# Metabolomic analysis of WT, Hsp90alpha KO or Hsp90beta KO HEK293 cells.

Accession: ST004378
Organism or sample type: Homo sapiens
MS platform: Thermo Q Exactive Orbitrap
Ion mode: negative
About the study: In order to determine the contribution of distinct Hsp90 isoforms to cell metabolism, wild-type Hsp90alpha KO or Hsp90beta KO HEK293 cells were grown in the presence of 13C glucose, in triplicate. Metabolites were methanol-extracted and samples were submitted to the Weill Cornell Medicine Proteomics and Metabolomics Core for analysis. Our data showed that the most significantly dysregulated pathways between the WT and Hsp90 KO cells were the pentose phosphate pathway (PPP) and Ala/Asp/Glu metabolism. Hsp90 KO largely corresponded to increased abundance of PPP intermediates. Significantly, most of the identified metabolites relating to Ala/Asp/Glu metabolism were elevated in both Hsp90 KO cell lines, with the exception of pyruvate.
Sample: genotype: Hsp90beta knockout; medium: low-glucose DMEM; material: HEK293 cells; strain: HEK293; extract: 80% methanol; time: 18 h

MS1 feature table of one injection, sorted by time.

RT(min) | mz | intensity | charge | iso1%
9.81 | 191.056 | 8.9e4 | - | -
9.81 | 110.036 | 8.7e4 | - | -
9.81 | 261.067 | 6.8e4 | - | -
9.81 | 142.015 | 5.3e4 | - | -
9.81 | 89.037 | 5.0e4 | - | -
9.81 | 411.165 | 4.8e4 | - | -
9.81 | 270.003 | 4.3e4 | - | -
9.83 | 149.055 | 3.3e5 | - | -
9.83 | 184.073 | 1.9e5 | - | -
9.83 | 406.125 | 1.5e5 | - | -
9.83 | 319.099 | 1.4e5 | - | -
9.83 | 390.148 | 1.3e5 | 1 | 18
9.83 | 273.120 | 1.0e5 | - | -
9.83 | 93.335 | 9.5e4 | - | -
9.83 | 275.065 | 9.2e4 | - | -
9.83 | 166.497 | 5.3e4 | - | -
9.83 | 152.047 | 4.4e4 | - | -
9.83 | 426.159 | 4.3e4 | - | -
9.85 | 309.132 | 3.3e5 | 1 | 10
9.85 | 331.113 | 3.2e5 | - | -
9.85 | 155.002 | 2.9e5 | - | -
9.85 | 155.059 | 2.9e5 | - | -
9.85 | 161.045 | 2.6e5 | - | -
9.85 | 412.142 | 2.2e5 | - | -
9.85 | 202.083 | 1.4e5 | - | -
9.85 | 394.114 | 1.2e5 | - | -
9.85 | 232.065 | 1.2e5 | - | -
9.85 | 216.028 | 1.2e5 | - | -
9.85 | 341.094 | 1.1e5 | - | -
9.85 | 378.137 | 9.8e4 | - | -
9.85 | 283.053 | 9.7e4 | - | -
9.85 | 170.043 | 9.2e4 | - | -
9.85 | 339.142 | 8.7e4 | - | -
9.85 | 214.018 | 8.3e4 | - | -
9.85 | 308.117 | 8.1e4 | - | -
9.85 | 448.154 | 7.0e4 | - | -
9.85 | 225.062 | 5.1e4 | - | -
9.85 | 460.165 | 5.1e4 | - | -
9.85 | 199.098 | 5.0e4 | - | -
9.85 | 141.047 | 4.4e4 | - | -
9.85 | 223.056 | 4.0e4 | - | -
9.85 | 202.033 | 3.7e4 | - | -
9.87 | 239.077 | 3.3e5 | - | -
9.87 | 143.035 | 2.6e5 | - | -
9.87 | 335.077 | 1.9e5 | - | -
9.87 | 274.124 | 1.3e5 | - | -
9.87 | 216.036 | 1.2e5 | - | -
9.87 | 71.014 | 1.0e5 | - | -
9.87 | 239.040 | 9.6e4 | - | -
9.87 | 203.029 | 9.4e4 | - | -
9.87 | 268.104 | 7.6e4 | - | -
9.87 | 159.030 | 6.0e4 | - | -
9.87 | 218.033 | 5.8e4 | - | -
9.87 | 329.040 | 5.7e4 | - | -
9.87 | 325.126 | 5.5e4 | - | -
9.87 | 166.051 | 5.0e4 | - | -
9.87 | 110.072 | 4.8e4 | - | -
9.87 | 329.061 | 4.4e4 | - | -
9.87 | 97.029 | 4.1e4 | - | -
9.87 | 170.082 | 3.8e4 | - | -
9.87 | 430.125 | 3.6e4 | - | -
9.87 | 213.150 | 2.8e4 | - | -
9.89 | 212.021 | 2.5e5 | - | -
9.89 | 105.038 | 2.3e5 | - | -
9.89 | 236.065 | 1.7e5 | - | -
9.89 | 178.006 | 1.5e5 | - | -
9.89 | 276.040 | 1.4e5 | - | -
9.89 | 400.131 | 9.2e4 | - | -
9.89 | 274.021 | 6.9e4 | - | -
9.89 | 118.084 | 5.8e4 | - | -
9.89 | 231.006 | 3.8e4 | - | -
9.91 | 238.010 | 1.3e5 | - | -
9.91 | 252.039 | 8.2e4 | - | -
9.91 | 260.062 | 8.0e4 | - | -
9.91 | 282.057 | 6.4e4 | - | -
9.91 | 231.082 | 5.3e4 | - | -
9.91 | 329.139 | 4.8e4 | - | -
9.91 | 230.052 | 4.8e4 | - | -
9.91 | 290.062 | 4.5e4 | - | -
9.91 | 119.031 | 4.5e4 | - | -
9.91 | 180.030 | 4.2e4 | - | -
9.91 | 154.928 | 3.9e4 | - | -
9.91 | 71.761 | 3.3e4 | - | -
9.91 | 149.036 | 3.3e4 | - | -
9.93 | 154.087 | 2.0e5 | - | -
9.93 | 191.067 | 1.2e5 | - | -
9.93 | 386.084 | 1.2e5 | - | -
9.93 | 321.113 | 9.4e4 | - | -
9.93 | 88.043 | 7.6e4 | - | -
9.93 | 168.030 | 6.8e4 | - | -
9.93 | 398.094 | 6.6e4 | - | -
9.93 | 402.104 | 5.7e4 | - | -
9.93 | 331.056 | 5.5e4 | - | -
9.93 | 163.004 | 3.5e4 | - | -
9.93 | 211.061 | 3.0e4 | - | -
9.93 | 133.041 | 2.8e4 | - | -
9.95 | 285.064 | 2.7e5 | - | -
9.95 | 422.095 | 9.7e4 | - | -
9.95 | 217.058 | 5.9e4 | - | -
9.95 | 144.078 | 5.2e4 | - | -
9.95 | 293.093 | 4.6e4 | - | -
9.95 | 296.091 | 3.5e4 | - | -
9.95 | 121.031 | 3.5e4 | - | -
9.95 | 115.059 | 3.4e4 | - | -
9.97 | 261.063 | 2.7e5 | - | -
9.97 | 376.045 | 2.3e5 | - | -
9.97 | 165.971 | 1.9e5 | - | -
9.97 | 303.002 | 1.4e5 | - | -
9.97 | 227.971 | 8.4e4 | - | -
9.97 | 513.075 | 4.9e4 | - | -
9.97 | 309.061 | 3.9e4 | - | -
9.97 | 168.067 | 3.8e4 | - | -
9.97 | 304.999 | 3.5e4 | - | -
9.97 | 325.039 | 3.5e4 | - | -
9.97 | 201.113 | 3.4e4 | - | -
9.97 | 135.945 | 3.2e4 | - | -
9.99 | 190.015 | 3.4e5 | - | -
9.99 | 342.074 | 2.1e5 | - | -
9.99 | 301.059 | 1.3e5 | - | -
9.99 | 265.048 | 1.3e5 | - | -
9.99 | 277.059 | 1.0e5 | - | -
9.99 | 327.046 | 9.7e4 | - | -
9.99 | 194.049 | 9.4e4 | - | -
9.99 | 167.968 | 6.5e4 | - | -
9.99 | 215.092 | 3.7e4 | - | -
9.99 | 138.056 | 3.7e4 | - | -
9.99 | 140.010 | 3.5e4 | - | -
10.01 | 392.040 | 3.4e5 | - | -
10.01 | 161.057 | 2.8e5 | - | -
10.01 | 208.985 | 1.1e5 | - | -
10.01 | 491.093 | 8.6e4 | - | -
10.01 | 243.966 | 7.6e4 | - | -
10.01 | 386.011 | 5.9e4 | - | -
10.01 | 257.005 | 5.1e4 | - | -
10.01 | 227.087 | 4.0e4 | - | -
10.01 | 331.145 | 3.6e4 | - | -
10.01 | 222.077 | 3.2e4 | - | -
10.01 | 187.061 | 3.1e4 | - | -
10.01 | 128.030 | 3.1e4 | - | -
10.01 | 438.128 | 2.9e4 | - | -
10.01 | 208.036 | 2.7e4 | - | -
10.03 | 310.091 | 3.2e5 | - | -
10.03 | 206.010 | 1.8e5 | - | -
10.03 | 467.089 | 1.3e5 | - | -
10.03 | 194.059 | 1.0e5 | - | -
10.03 | 566.145 | 9.6e4 | - | -
10.03 | 402.005 | 6.2e4 | - | -
10.03 | 436.113 | 5.0e4 | - | -
10.03 | 335.095 | 4.9e4 | - | -
10.03 | 100.040 | 3.4e4 | - | -
10.03 | 163.040 | 3.1e4 | - | -
10.03 | 156.001 | 2.8e4 | - | -
10.05 | 279.077 | 3.0e5 | 1 | 14
10.05 | 418.001 | 1.9e5 | - | -
10.05 | 304.071 | 1.3e5 | - | -
10.05 | 164.046 | 8.3e4 | - | -
10.05 | 184.061 | 6.6e4 | - | -
10.05 | 592.106 | 5.8e4 | - | -
10.05 | 495.073 | 5.7e4 | - | -
10.05 | 213.008 | 4.9e4 | - | -
10.05 | 152.996 | 4.8e4 | - | -
10.05 | 207.938 | 4.8e4 | - | -
10.05 | 517.055 | 4.6e4 | - | -
10.05 | 395.989 | 4.1e4 | - | -
10.05 | 165.067 | 3.8e4 | - | -
10.05 | 125.044 | 3.2e4 | - | -
10.07 | 505.106 | 1.2e5 | - | -
10.07 | 286.978 | 1.1e5 | - | -
10.07 | 221.984 | 9.5e4 | - | -
10.07 | 543.016 | 8.0e4 | - | -
10.07 | 328.963 | 7.0e4 | - | -
10.07 | 527.088 | 5.6e4 | - | -
10.07 | 161.036 | 5.3e4 | - | -
10.07 | 668.036 | 4.6e4 | - | -
10.07 | 570.123 | 4.3e4 | - | -
10.07 | 119.039 | 4.3e4 | - | -
10.07 | 114.003 | 3.2e4 | - | -
10.07 | 166.994 | 3.1e4 | - | -
10.07 | 158.127 | 2.9e4 | - | -
10.09 | 396.018 | 1.3e5 | - | -
10.09 | 218.078 | 9.2e4 | - | -
10.09 | 630.126 | 9.2e4 | - | -
10.09 | 292.036 | 7.2e4 | - | -
10.09 | 620.092 | 5.9e4 | - | -
10.09 | 179.014 | 4.6e4 | - | -
10.09 | 152.047 | 4.3e4 | - | -
10.09 | 648.049 | 4.0e4 | - | -
10.09 | 153.019 | 3.7e4 | - | -
10.09 | 194.989 | 3.5e4 | - | -
10.09 | 157.014 | 3.0e4 | - | -
10.09 | 190.999 | 3.0e4 | - | -
10.09 | 199.134 | 2.8e4 | - | -
10.11 | 79.957 | 3.4e5 | - | -
10.11 | 411.139 | 2.0e5 | - | -
10.11 | 646.054 | 1.9e5 | - | -
10.11 | 771.075 | 1.4e5 | - | -
10.11 | 111.009 | 1.3e5 | - | -
10.11 | 401.130 | 1.3e5 | - | -
10.11 | 396.006 | 1.1e5 | - | -
10.11 | 405.118 | 8.6e4 | - | -
